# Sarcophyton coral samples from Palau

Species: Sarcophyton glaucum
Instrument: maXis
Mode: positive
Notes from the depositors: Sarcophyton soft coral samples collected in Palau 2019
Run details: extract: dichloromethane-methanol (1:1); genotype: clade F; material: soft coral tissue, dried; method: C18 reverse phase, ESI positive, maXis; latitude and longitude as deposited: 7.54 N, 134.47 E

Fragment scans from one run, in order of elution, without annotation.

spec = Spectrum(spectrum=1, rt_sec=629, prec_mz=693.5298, mzs=np.array([693.5292, 411.2661, 412.2663, 335.2496, 355.2158, 691.5073, 353.2237, 691.4626, 651.4829]), intensities=np.array([100, 3, 1, 1, 1, 1, 1, 1, 1]))

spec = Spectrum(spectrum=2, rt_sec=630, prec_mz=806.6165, mzs=np.array([806.6157, 496.3183]), intensities=np.array([100, 1]))

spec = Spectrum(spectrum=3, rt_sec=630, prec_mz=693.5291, mzs=np.array([693.5289, 411.2641, 630.5424, 438.2965, 412.2657, 651.4836]), intensities=np.array([100, 4, 1, 1, 1, 1]))

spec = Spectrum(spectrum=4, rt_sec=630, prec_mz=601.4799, mzs=np.array([601.4789, 541.4567, 345.2299, 542.4582, 346.2327, 599.4613, 343.2179, 543.4631, 285.2079, 539.4400, 147.0919, 347.2447]), intensities=np.array([100, 13, 11, 5, 3, 3, 2, 1, 1, 1, 1, 1]))

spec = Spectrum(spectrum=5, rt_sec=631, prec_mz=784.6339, mzs=np.array([276.2548, 586.5548, 277.2572, 604.5628, 259.2271, 766.6229, 294.2658, 328.3094, 587.5568, 424.3696, 605.5673, 588.5668, 425.3752, 394.3627, 767.6230, 329.3150, 247.2275, 406.3587, 260.2297, 295.2689, 278.2602]), intensities=np.array([100, 28, 26, 17, 16, 16, 15, 14, 13, 11, 10, 9, 5, 5, 5, 4, 4, 4, 4, 3, 3]))

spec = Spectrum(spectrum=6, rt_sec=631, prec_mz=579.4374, mzs=np.array([323.1872, 579.4369, 324.1905, 325.1994]), intensities=np.array([100, 42, 24, 6]))

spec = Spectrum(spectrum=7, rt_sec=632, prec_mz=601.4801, mzs=np.array([601.4796, 541.4570, 345.2303, 542.4610, 346.2339, 599.4638, 285.2053, 543.4640, 343.2136, 255.1963, 301.1992]), intensities=np.array([100, 17, 13, 7, 3, 2, 2, 1, 1, 1, 1]))

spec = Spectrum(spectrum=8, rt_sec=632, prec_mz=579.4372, mzs=np.array([323.1870, 579.4374, 324.1902, 325.1980]), intensities=np.array([100, 41, 23, 4]))

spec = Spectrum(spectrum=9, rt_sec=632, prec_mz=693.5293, mzs=np.array([693.5284, 630.5431, 438.2963, 374.2942, 631.5492, 434.2670, 411.2651, 152.0432, 691.4957, 439.2935, 375.2979, 690.5048, 628.5195, 545.4900, 433.2649, 561.4235, 690.5792, 317.2367, 376.3160, 264.1817, 436.2733, 412.2669]), intensities=np.array([100, 18, 16, 15, 9, 8, 6, 6, 4, 3, 3, 3, 3, 3, 2, 2, 2, 2, 2, 2, 1, 1]))

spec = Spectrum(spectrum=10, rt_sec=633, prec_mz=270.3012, mzs=np.array([270.3006, 186.1994, 226.2367, 102.0965, 187.2062, 184.1829, 227.2357, 254.2315, 148.0658, 124.0598, 125.0639, 98.9493, 268.2490]), intensities=np.array([100, 44, 6, 4, 3, 3, 2, 2, 2, 2, 2, 1, 1]))

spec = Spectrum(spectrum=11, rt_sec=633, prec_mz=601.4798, mzs=np.array([601.4796, 541.4578, 345.2306, 542.4614, 599.4636, 346.2344, 285.2051, 543.4672, 598.4839, 301.2019, 343.2124, 255.1948, 159.0935, 147.0908, 133.0728, 598.4443, 344.2159, 119.0560, 157.0766, 303.2219, 187.1285]), intensities=np.array([100, 16, 12, 6, 6, 4, 2, 1, 1, 1, 1, 1, 1, 1, 1, 1, 1, 1, 1, 1, 1]))

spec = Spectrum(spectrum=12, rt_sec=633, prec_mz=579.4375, mzs=np.array([323.1869, 579.4373, 324.1906, 325.2024, 326.2053, 341.1973]), intensities=np.array([100, 48, 21, 19, 4, 3]))

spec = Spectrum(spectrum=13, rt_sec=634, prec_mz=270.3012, mzs=np.array([270.3012, 186.1991, 226.2357, 184.1857, 102.0962, 187.1993, 158.1641, 86.0663]), intensities=np.array([100, 34, 6, 6, 3, 3, 2, 1]))

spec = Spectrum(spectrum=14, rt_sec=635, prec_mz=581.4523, mzs=np.array([325.2027, 581.4526, 579.4369, 323.1859, 326.2061, 324.1887, 327.2094]), intensities=np.array([100, 58, 52, 21, 21, 6, 3]))

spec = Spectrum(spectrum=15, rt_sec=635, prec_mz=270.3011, mzs=np.array([270.3010, 186.2002, 226.2355, 102.0951, 184.1866, 187.2047, 158.1707]), intensities=np.array([100, 34, 6, 4, 3, 2, 1]))

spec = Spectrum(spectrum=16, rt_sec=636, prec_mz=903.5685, mzs=np.array([625.2646, 903.5695, 538.2537, 626.2684, 565.2419, 885.5577, 607.2551, 537.2466, 566.2460, 886.5630, 539.2604, 503.2405, 521.2535, 581.2742, 627.2674, 608.2598, 624.2621, 582.2800, 504.2431, 887.5610, 606.2519, 567.2491]), intensities=np.array([100, 82, 50, 42, 37, 25, 22, 19, 18, 18, 16, 13, 11, 11, 8, 7, 7, 6, 6, 5, 4, 4]))

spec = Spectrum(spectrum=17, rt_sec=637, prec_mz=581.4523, mzs=np.array([325.2029, 581.4511, 326.2065, 579.4420, 323.1867, 324.1899, 175.1245]), intensities=np.array([100, 57, 22, 18, 13, 3, 3]))

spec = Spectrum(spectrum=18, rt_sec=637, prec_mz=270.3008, mzs=np.array([270.3013, 186.2001, 226.2345, 102.0947, 184.1817, 187.2025, 254.2331, 97.0694]), intensities=np.array([100, 32, 6, 4, 4, 3, 2, 1]))

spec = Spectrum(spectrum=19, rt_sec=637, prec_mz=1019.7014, mzs=np.array([1019.7010, 703.4936, 704.4974, 763.4756, 691.1917, 765.4797, 322.9323, 761.4767, 692.1924, 766.4838, 339.1958, 705.5026, 762.4930, 1017.7463, 433.2587]), intensities=np.array([100, 18, 5, 4, 4, 3, 3, 3, 2, 2, 2, 2, 2, 1, 1]))

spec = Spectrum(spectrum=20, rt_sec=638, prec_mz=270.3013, mzs=np.array([270.3010, 186.2007, 187.2038, 226.2334, 102.0957, 128.1157, 142.1317, 150.0414]), intensities=np.array([100, 40, 5, 5, 4, 2, 1, 1]))

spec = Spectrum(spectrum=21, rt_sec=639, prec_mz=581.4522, mzs=np.array([323.1860, 325.2018, 581.4542, 579.4462, 324.1925, 326.2042, 327.2168, 301.1978, 282.2657, 578.6575]), intensities=np.array([100, 41, 39, 29, 17, 10, 8, 3, 3, 3]))

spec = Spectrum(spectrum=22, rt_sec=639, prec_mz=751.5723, mzs=np.array([751.5722, 361.2658, 469.3065, 392.2841, 749.5538, 709.5233, 470.3137, 347.2113, 362.2676, 184.0499, 694.5467, 748.6069]), intensities=np.array([100, 4, 2, 1, 1, 1, 1, 1, 1, 1, 1, 1]))

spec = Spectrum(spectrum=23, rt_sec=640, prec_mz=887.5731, mzs=np.array([591.2593, 609.2694, 887.5729, 592.2622, 610.2733, 608.2632, 549.2478, 531.2339, 869.5617, 593.2679, 611.2759, 870.5655, 559.2321, 548.2394, 532.2451, 884.6306, 550.2517, 885.6254]), intensities=np.array([100, 87, 56, 40, 33, 24, 13, 10, 10, 8, 7, 7, 6, 5, 5, 4, 4, 3]))

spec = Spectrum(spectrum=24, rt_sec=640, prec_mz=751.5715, mzs=np.array([751.5727, 469.3096, 361.2644, 470.3138, 694.5442, 323.1895, 749.5699, 347.2096, 392.2839]), intensities=np.array([100, 2, 2, 2, 1, 1, 1, 1, 1]))

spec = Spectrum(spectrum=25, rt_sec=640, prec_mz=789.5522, mzs=np.array([789.5521, 786.5900, 279.0727, 787.5913, 729.5292, 297.0847, 730.5302, 617.4000, 677.4285, 207.0832, 235.0794, 353.1483, 678.4291, 298.0919, 184.0501, 505.2801, 251.0767, 261.0617, 618.4062, 217.0689, 786.0593, 731.5427]), intensities=np.array([100, 14, 13, 11, 10, 10, 5, 5, 4, 3, 3, 3, 2, 2, 2, 2, 2, 2, 2, 1, 1, 1]))

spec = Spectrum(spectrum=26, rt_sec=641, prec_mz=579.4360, mzs=np.array([323.1870, 324.1901, 579.4393, 325.2022]), intensities=np.array([100, 21, 7, 7]))

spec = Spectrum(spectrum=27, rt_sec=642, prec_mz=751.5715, mzs=np.array([751.5720, 694.5436, 469.3064, 361.2643, 695.5495, 470.3067, 696.5480, 438.2952, 749.5620, 392.2841, 685.5396, 411.2605, 709.5153, 748.5757, 375.2531, 631.5439]), intensities=np.array([100, 3, 3, 2, 1, 1, 1, 1, 1, 1, 1, 1, 1, 1, 1, 1]))

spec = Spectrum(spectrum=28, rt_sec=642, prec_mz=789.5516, mzs=np.array([789.5516, 279.0719, 729.5283, 786.5886, 297.0846, 787.5939, 677.4239, 730.5335, 617.4065, 353.1502, 618.3987, 731.5342, 207.0838, 674.4608, 261.0621, 235.0791, 217.0681, 678.4283, 184.0511, 251.0755, 280.0781, 233.0649]), intensities=np.array([100, 13, 12, 12, 8, 7, 5, 5, 4, 3, 2, 2, 2, 2, 2, 2, 1, 1, 1, 1, 1, 1]))

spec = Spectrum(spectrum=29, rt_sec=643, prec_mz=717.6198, mzs=np.array([352.3121, 416.3123, 353.3157, 417.3142, 108.0175, 398.2993, 418.3134, 90.0028, 354.3185, 334.2991, 714.5211]), intensities=np.array([100, 95, 24, 24, 22, 9, 6, 5, 4, 4, 4]))

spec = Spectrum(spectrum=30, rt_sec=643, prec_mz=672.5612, mzs=np.array([352.3115, 416.3125, 108.0167, 353.3150, 417.3159, 334.2980, 398.3014, 90.0043, 418.3122, 669.5330]), intensities=np.array([100, 41, 24, 24, 12, 8, 5, 4, 3, 3]))

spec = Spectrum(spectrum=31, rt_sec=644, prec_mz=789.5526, mzs=np.array([789.5515, 279.0718, 786.5883, 297.0850, 787.5930, 729.5291, 730.5302, 280.0765, 677.4221, 617.3988, 731.5397, 184.0511, 233.0648, 251.0755, 353.1534, 618.4101, 261.0690, 298.0891, 674.4598, 281.0784, 505.2683, 235.0775]), intensities=np.array([100, 17, 12, 11, 10, 8, 4, 4, 4, 4, 3, 3, 2, 2, 2, 2, 2, 1, 1, 1, 1, 1]))

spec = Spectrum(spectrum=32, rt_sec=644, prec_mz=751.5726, mzs=np.array([751.5721, 694.5439, 361.2645, 695.5473, 362.2662, 749.5421, 630.5515, 696.5482, 438.2934, 375.2348, 294.3058, 159.0915, 347.2095, 392.2877, 469.3114, 147.0933, 466.3206, 515.4098, 631.5463, 748.5539, 175.1295, 295.3108]), intensities=np.array([100, 21, 11, 8, 4, 4, 4, 4, 3, 3, 2, 2, 2, 2, 2, 2, 2, 2, 2, 2, 2, 2]))

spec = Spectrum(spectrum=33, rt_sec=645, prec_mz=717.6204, mzs=np.array([352.3117, 416.3124, 108.0167, 353.3141, 417.3149, 398.3028, 714.5268, 715.5274, 715.0251, 418.3206, 349.1911, 90.0037, 334.3006, 714.0174, 354.3188]), intensities=np.array([100, 87, 25, 23, 21, 11, 9, 8, 8, 7, 7, 7, 5, 5, 4]))

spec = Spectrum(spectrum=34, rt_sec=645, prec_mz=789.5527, mzs=np.array([789.5532, 279.0724, 297.0848, 786.5979, 729.5259, 280.0759, 233.0643, 261.0608, 787.6016, 251.0752, 617.4053, 677.4202, 298.0849, 353.1491, 730.5356, 184.0539, 785.5959, 678.4481, 335.1446, 205.0711, 618.4034, 187.0539]), intensities=np.array([100, 27, 18, 11, 9, 6, 6, 5, 5, 5, 4, 4, 4, 3, 3, 3, 2, 2, 2, 2, 2, 2]))

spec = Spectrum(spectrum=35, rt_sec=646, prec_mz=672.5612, mzs=np.array([352.3115, 416.3116, 108.0162, 353.3178, 417.3125, 669.5356, 334.3005, 604.5269, 670.5523, 605.5344, 398.3021, 606.5410, 293.1206, 612.5284, 422.3013, 670.4999, 613.5060, 355.1763, 607.5527, 670.4559]), intensities=np.array([100, 45, 26, 25, 14, 14, 13, 11, 11, 10, 8, 8, 6, 5, 5, 5, 4, 4, 4, 3]))

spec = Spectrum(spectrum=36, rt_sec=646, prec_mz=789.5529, mzs=np.array([789.5521, 279.0724, 297.0847, 786.5923, 729.5307, 251.0739, 233.0650, 787.6107, 298.0877, 280.0770, 730.5404, 261.0595, 677.4249, 617.3954, 678.4311, 353.1547, 234.0709, 618.4031, 663.5045, 205.0677, 785.5916, 189.0706]), intensities=np.array([100, 32, 20, 10, 10, 8, 7, 6, 6, 5, 5, 4, 3, 3, 2, 2, 2, 2, 2, 2, 2, 2]))

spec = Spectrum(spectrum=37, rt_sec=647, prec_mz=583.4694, mzs=np.array([583.4684, 327.2188, 581.4555, 328.2224, 564.5367, 566.5505, 266.2738, 580.6377, 565.5417, 546.5195, 280.2533, 282.2672, 264.2516, 581.2682, 567.5511]), intensities=np.array([100, 37, 15, 9, 3, 3, 2, 2, 2, 2, 2, 2, 2, 1, 1]))

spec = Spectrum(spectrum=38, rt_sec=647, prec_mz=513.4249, mzs=np.array([513.4251, 283.2507, 256.2480, 284.2507, 257.2501, 228.2121, 311.2752, 510.5792, 272.2785, 256.2851, 230.2290, 125.1020, 274.2639, 102.0587]), intensities=np.array([100, 70, 48, 13, 7, 7, 6, 5, 3, 3, 3, 3, 2, 2]))

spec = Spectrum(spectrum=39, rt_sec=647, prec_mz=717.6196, mzs=np.array([352.3115, 416.3121, 349.1897, 108.0158, 714.5261, 353.3181, 715.5446, 417.3178, 398.3017, 334.2998, 715.0257, 418.3154, 147.0903, 350.1948, 465.2504, 184.0506, 90.0033, 161.1071, 714.0143, 399.3078, 428.3659]), intensities=np.array([100, 82, 28, 25, 19, 17, 16, 14, 8, 8, 7, 7, 5, 4, 4, 4, 4, 4, 3, 3, 3]))

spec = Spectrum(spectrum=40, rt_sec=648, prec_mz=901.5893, mzs=np.array([591.2596, 592.2632, 623.2870, 901.5890, 869.5624, 563.2638, 624.2885, 870.5644, 531.2365, 622.2781, 559.2341, 593.2668, 625.2708, 564.2674, 560.2363, 532.2413, 590.2537, 871.5665]), intensities=np.array([100, 38, 29, 28, 17, 13, 12, 11, 11, 9, 9, 8, 6, 5, 5, 4, 4, 4]))

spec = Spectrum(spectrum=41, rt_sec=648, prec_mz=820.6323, mzs=np.array([820.6312, 753.5560, 818.6391, 759.5342, 817.5911]), intensities=np.array([100, 2, 1, 1, 1]))

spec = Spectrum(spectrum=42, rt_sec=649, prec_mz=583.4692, mzs=np.array([583.4692, 327.2180, 328.2239, 566.5506, 581.4527, 282.2642, 300.2795, 264.2567, 567.5515, 284.2824, 564.5323, 266.2683, 318.2890, 325.2037, 265.2561, 565.5381, 546.5233, 301.2764, 107.0535]), intensities=np.array([100, 61, 15, 14, 14, 11, 10, 8, 6, 6, 6, 3, 3, 3, 3, 2, 2, 2, 2]))

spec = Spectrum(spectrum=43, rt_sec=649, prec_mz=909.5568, mzs=np.array([631.2529, 909.5540, 632.2544, 555.2358, 613.2410, 537.2249, 581.2147, 587.2642, 628.2411, 633.2637, 556.2349, 538.2238, 614.2479, 630.2324, 629.2371, 588.2605, 511.2483, 582.2179, 906.5458]), intensities=np.array([100, 100, 43, 23, 21, 20, 17, 15, 12, 11, 9, 9, 9, 7, 6, 5, 5, 4, 4]))

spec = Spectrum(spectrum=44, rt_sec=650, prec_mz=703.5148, mzs=np.array([703.5144, 591.3879, 592.3894, 479.2575, 701.5581, 434.2828, 322.1528, 461.2484, 480.2666, 286.1332, 700.5614, 304.1413, 593.3929, 350.1503, 462.2775, 367.1248]), intensities=np.array([100, 13, 6, 3, 1, 1, 1, 1, 1, 1, 1, 1, 1, 1, 1, 1]))

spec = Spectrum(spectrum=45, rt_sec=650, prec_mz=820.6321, mzs=np.array([820.6312, 818.6091, 759.5388, 753.5612, 817.6081, 496.3159, 817.6864, 640.5607, 348.1331, 760.5323, 817.5692]), intensities=np.array([100, 2, 1, 1, 1, 1, 1, 1, 1, 1, 1]))

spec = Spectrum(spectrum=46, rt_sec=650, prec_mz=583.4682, mzs=np.array([583.4683, 327.2188, 328.2217, 282.2658, 566.5496, 581.4529, 300.2765, 567.5547, 264.2524, 301.2794, 318.2863]), intensities=np.array([100, 73, 18, 12, 10, 9, 9, 6, 6, 4, 3]))

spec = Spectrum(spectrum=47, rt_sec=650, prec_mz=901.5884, mzs=np.array([591.2596, 625.2692, 565.2410, 592.2687, 607.2600, 623.2814, 901.5840, 624.2580, 626.2684, 609.2756, 869.5547, 870.5746, 899.6339, 566.2529, 575.2300, 628.2549, 898.6531, 531.2337, 559.2402, 627.2285, 622.2801, 609.2336]), intensities=np.array([100, 57, 39, 36, 33, 31, 28, 27, 25, 23, 18, 18, 17, 17, 16, 16, 16, 15, 14, 14, 13, 13]))

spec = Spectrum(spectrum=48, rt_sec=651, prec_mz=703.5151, mzs=np.array([703.5144, 591.3868, 592.3903, 479.2589, 701.5669, 593.3899, 350.1515, 322.1542, 304.1410, 461.2460, 480.2639, 462.2794, 434.2872]), intensities=np.array([100, 15, 6, 4, 1, 1, 1, 1, 1, 1, 1, 1, 1]))

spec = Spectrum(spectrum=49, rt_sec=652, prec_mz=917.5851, mzs=np.array([551.2639, 552.2685, 917.5851, 639.2805, 640.2877, 553.2729, 830.5713, 831.5757, 641.2724, 607.2558, 638.2734, 579.2563, 885.5583]), intensities=np.array([100, 62, 56, 45, 16, 13, 11, 6, 6, 5, 5, 5, 4]))

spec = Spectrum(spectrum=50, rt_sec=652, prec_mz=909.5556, mzs=np.array([631.2524, 909.5553, 632.2565, 555.2378, 537.2256, 613.2451, 581.2180, 587.2618, 538.2289, 633.2593, 614.2458, 556.2351, 582.2199, 629.2283, 588.2667, 511.2438, 628.2424]), intensities=np.array([100, 85, 39, 24, 24, 20, 16, 13, 10, 9, 7, 7, 6, 5, 5, 4, 3]))

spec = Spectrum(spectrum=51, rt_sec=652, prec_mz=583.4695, mzs=np.array([583.4688, 327.2180, 581.4503, 328.2203, 303.2202, 325.2015, 264.2579, 566.5509, 300.2785, 282.2658, 329.1937, 581.6401, 284.2764, 580.6370, 319.2917, 581.3327, 580.4553, 283.2611, 581.2687, 304.2256, 318.2942, 249.0927]), intensities=np.array([100, 72, 29, 16, 13, 9, 8, 7, 6, 5, 4, 4, 3, 3, 3, 3, 3, 3, 3, 3, 2, 2]))

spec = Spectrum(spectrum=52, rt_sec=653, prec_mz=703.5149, mzs=np.array([703.5143, 591.3872, 592.3931, 479.2566, 701.5629, 322.1558, 480.2577, 593.3983, 461.2444, 349.1196, 350.1489, 304.1406, 517.3121]), intensities=np.array([100, 17, 5, 4, 2, 1, 1, 1, 1, 1, 1, 1, 1]))

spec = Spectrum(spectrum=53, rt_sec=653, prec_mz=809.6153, mzs=np.array([809.6155, 527.3589, 807.6194]), intensities=np.array([100, 1, 1]))

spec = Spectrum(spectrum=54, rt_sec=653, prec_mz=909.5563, mzs=np.array([631.2532, 909.5546, 632.2573, 537.2255, 555.2348, 613.2432, 587.2628, 581.2148, 538.2266, 633.2618, 588.2627, 556.2406, 614.2475, 582.2216, 599.2333, 629.2279]), intensities=np.array([100, 93, 50, 27, 24, 21, 18, 14, 10, 8, 8, 7, 7, 6, 3, 3]))

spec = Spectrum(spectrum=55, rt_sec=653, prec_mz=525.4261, mzs=np.array([525.4249, 522.5928, 269.1748, 269.2112, 523.6027, 119.0575, 296.3207, 283.2495, 270.2205, 387.2070, 175.1271, 213.1474, 173.1128, 159.0930, 467.2739, 268.2831, 226.1423, 227.1590, 465.2710, 523.2899, 147.0909, 161.1118]), intensities=np.array([100, 20, 16, 13, 11, 6, 5, 4, 4, 3, 3, 3, 3, 3, 3, 3, 3, 3, 3, 3, 3, 3]))

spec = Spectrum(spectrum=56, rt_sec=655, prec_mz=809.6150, mzs=np.array([809.6142, 527.3525, 806.6070, 184.0526, 807.6079, 807.6756, 528.3538, 555.2183]), intensities=np.array([100, 2, 1, 1, 1, 1, 1, 1]))

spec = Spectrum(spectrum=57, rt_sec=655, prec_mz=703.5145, mzs=np.array([703.5129, 701.5652, 591.3830, 592.3926, 700.5453, 479.2586, 565.4534, 444.3061, 158.9393, 495.2617, 701.4734, 449.2996, 480.2596, 564.4435, 647.4424, 269.2097, 293.0856, 607.3886, 107.0548, 410.3867, 81.0346, 281.1813]), intensities=np.array([100, 14, 13, 7, 4, 4, 3, 3, 2, 2, 2, 1, 1, 1, 1, 1, 1, 1, 1, 1, 1, 1]))

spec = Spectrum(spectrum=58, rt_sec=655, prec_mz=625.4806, mzs=np.array([622.0283, 623.0302, 540.0016, 477.9852, 309.2086, 555.4315, 565.4555, 558.0175, 625.4778, 393.9638]), intensities=np.array([100, 22, 11, 5, 4, 4, 4, 4, 3, 3]))

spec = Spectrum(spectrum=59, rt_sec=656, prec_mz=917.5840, mzs=np.array([917.5827, 639.2811, 885.5570, 579.2595, 640.2834, 886.5620, 607.2540, 580.2648, 552.2692, 608.2562, 799.5563, 565.2432, 503.2427, 606.2447, 566.2460, 887.5613, 641.2903, 553.2766, 638.2733, 521.2476, 581.2640, 551.2631]), intensities=np.array([100, 72, 38, 33, 27, 26, 23, 16, 15, 10, 9, 9, 8, 8, 7, 6, 6, 5, 5, 5, 4, 4]))

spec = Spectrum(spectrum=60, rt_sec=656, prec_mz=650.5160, mzs=np.array([650.5173, 586.5145, 394.2677, 330.2650, 587.5195, 395.2714, 647.4390, 648.5034, 332.2821, 331.2672, 303.2248, 647.5045, 588.5201, 648.5580, 301.2047, 648.4278, 396.2704, 647.5493, 395.2180, 635.4872, 144.0751, 583.4785]), intensities=np.array([100, 43, 37, 14, 11, 11, 6, 4, 4, 3, 3, 3, 3, 2, 2, 2, 2, 2, 2, 2, 1, 1]))
